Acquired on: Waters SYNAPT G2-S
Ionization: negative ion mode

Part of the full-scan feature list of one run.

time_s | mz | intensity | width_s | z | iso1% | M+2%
259 | 367.863 | 2.4e2 | 24 | - | - | -
260 | 397.860 | 6.1e2 | 61 | - | - | -
260 | 244.887 | 4.7e2 | 19 | - | - | -
260 | 281.250 | 3.5e2 | 6 | - | - | -
261 | 529.792 | 4.0e2 | 21 | - | - | -
261 | 317.880 | 3.6e2 | 77 | - | - | -
261 | 566.812 | 2.4e2 | 40 | - | - | -
261 | 292.891 | 2.4e2 | 30 | - | - | -
261 | 491.802 | 2.3e2 | 51 | - | - | -
261 | 262.853 | 2.2e2 | 8 | - | - | -
262 | 248.903 | 2.8e2 | 13 | - | - | -
262 | 322.858 | 2.5e2 | 12 | - | - | -
262 | 243.946 | 2.2e2 | 15 | - | - | -
262 | 252.937 | 2.0e2 | 20 | - | - | -
263 | 536.882 | 3.3e2 | 60 | - | - | -
263 | 589.906 | 2.6e2 | 12 | - | - | -
263 | 530.865 | 2.2e2 | 12 | - | - | -
264 | 340.867 | 5.3e2 | 41 | - | - | -
264 | 211.908 | 4.3e2 | 40 | - | - | -
264 | 145.931 | 3.1e2 | 20 | - | - | -
264 | 186.989 | 3.0e2 | 8 | - | - | -
264 | 376.878 | 2.9e2 | 76 | - | - | -
264 | 597.779 | 2.4e2 | 15 | - | - | -
264 | 774.769 | 2.2e2 | 7 | - | - | -
264 | 458.881 | 2.0e2 | 24 | - | - | -
264 | 499.785 | 2.0e2 | 11 | - | - | -
266 | 249.036 | 1.0e3 | 5 | - | - | -
266 | 159.067 | 6.2e2 | 6 | - | - | -
266 | 272.880 | 3.9e2 | 17 | - | - | -
266 | 243.018 | 3.4e2 | 8 | - | - | -
266 | 308.916 | 2.9e2 | 30 | - | - | -
266 | 317.023 | 2.5e2 | 9 | - | - | -
266 | 349.851 | 2.5e2 | 75 | - | - | -
266 | 324.862 | 2.4e2 | 18 | - | - | -
266 | 644.848 | 2.0e2 | 51 | - | - | -
267 | 518.869 | 1.4e3 | 205 | - | - | -
267 | 417.843 | 3.6e2 | 18 | - | - | -
267 | 291.884 | 3.2e2 | 16 | - | - | -
267 | 557.785 | 2.1e2 | 4 | - | - | -
267 | 634.802 | 2.1e2 | 18 | - | - | -
267 | 254.906 | 2.1e2 | 8 | - | - | -
268 | 254.923 | 3.7e2 | 10 | - | - | -
268 | 239.092 | 3.4e2 | 16 | - | - | -
268 | 279.233 | 2.3e2 | 21 | - | - | -
268 | 344.936 | 2.3e2 | 16 | - | - | -
269 | 660.859 | 4.0e2 | 13 | - | - | -
269 | 341.864 | 3.8e2 | 13 | - | - | -
269 | 372.900 | 2.6e2 | 21 | - | - | -
269 | 311.113 | 2.1e2 | 15 | - | - | -
270 | 489.798 | 4.5e2 | 11 | - | - | -
270 | 496.885 | 3.6e2 | 41 | - | - | -
270 | 221.083 | 3.4e2 | 21 | - | - | -
270 | 379.853 | 2.4e2 | 24 | - | - | -
270 | 399.834 | 2.3e2 | 22 | - | - | -
270 | 562.896 | 2.2e2 | 51 | - | - | -
271 | 524.886 | 7.5e2 | 55 | - | - | -
271 | 308.890 | 2.5e2 | 13 | - | - | -
271 | 160.977 | 2.1e2 | 7 | - | - | -
272 | 670.812 | 2.7e2 | 27 | - | - | -
272 | 420.905 | 2.0e2 | 35 | - | - | -
273 | 521.914 | 3.8e2 | 6 | - | - | -
273 | 596.846 | 3.6e2 | 35 | - | - | -
273 | 212.979 | 2.4e2 | 39 | - | - | -
273 | 216.944 | 2.1e2 | 32 | - | - | -
273 | 300.902 | 2.0e2 | 9 | - | - | -
274 | 497.818 | 4.6e2 | 8 | - | - | -
274 | 376.905 | 2.8e2 | 57 | - | - | -
274 | 227.885 | 2.7e2 | 58 | - | - | -
274 | 210.905 | 2.5e2 | 11 | - | - | -
274 | 367.863 | 2.3e2 | 24 | - | - | -
274 | 680.793 | 2.2e2 | 7 | - | - | -
274 | 476.837 | 2.1e2 | 17 | - | - | -
275 | 654.843 | 5.9e2 | 37 | - | - | -
275 | 440.888 | 5.0e2 | 18 | - | - | -
275 | 290.887 | 4.6e2 | 9 | - | - | -
275 | 618.835 | 3.1e2 | 11 | - | - | -
275 | 276.949 | 2.0e2 | 13 | - | - | -
277 | 426.923 | 5.3e2 | 15 | - | - | -
277 | 385.938 | 4.4e2 | 22 | - | - | -
277 | 529.789 | 3.7e2 | 28 | - | - | -
277 | 262.927 | 3.6e2 | 13 | - | - | -
277 | 104.954 | 2.4e2 | 47 | - | - | -
277 | 557.794 | 2.4e2 | 10 | - | - | -
277 | 86.987 | 2.0e2 | 19 | - | - | -
278 | 292.926 | 7.2e2 | 106 | - | - | -
278 | 498.826 | 4.4e2 | 6 | - | - | -
278 | 534.874 | 3.7e2 | 22 | - | - | -
278 | 170.944 | 2.9e2 | 37 | - | - | -
278 | 87.009 | 2.7e2 | 19 | - | - | -
279 | 580.839 | 3.9e2 | 20 | - | - | -
279 | 494.910 | 2.9e2 | 12 | - | - | -
279 | 211.060 | 2.6e2 | 6 | - | - | -
279 | 578.869 | 2.4e2 | 13 | - | - | -
279 | 570.891 | 2.3e2 | 13 | - | - | -
279 | 644.848 | 2.3e2 | 17 | - | - | -
279 | 748.792 | 2.2e2 | 8 | - | - | -
280 | 460.871 | 4.1e2 | 23 | - | - | -
280 | 528.860 | 3.9e2 | 11 | - | - | -
280 | 341.869 | 2.4e2 | 7 | - | - | -
280 | 386.940 | 2.2e2 | 18 | - | - | -
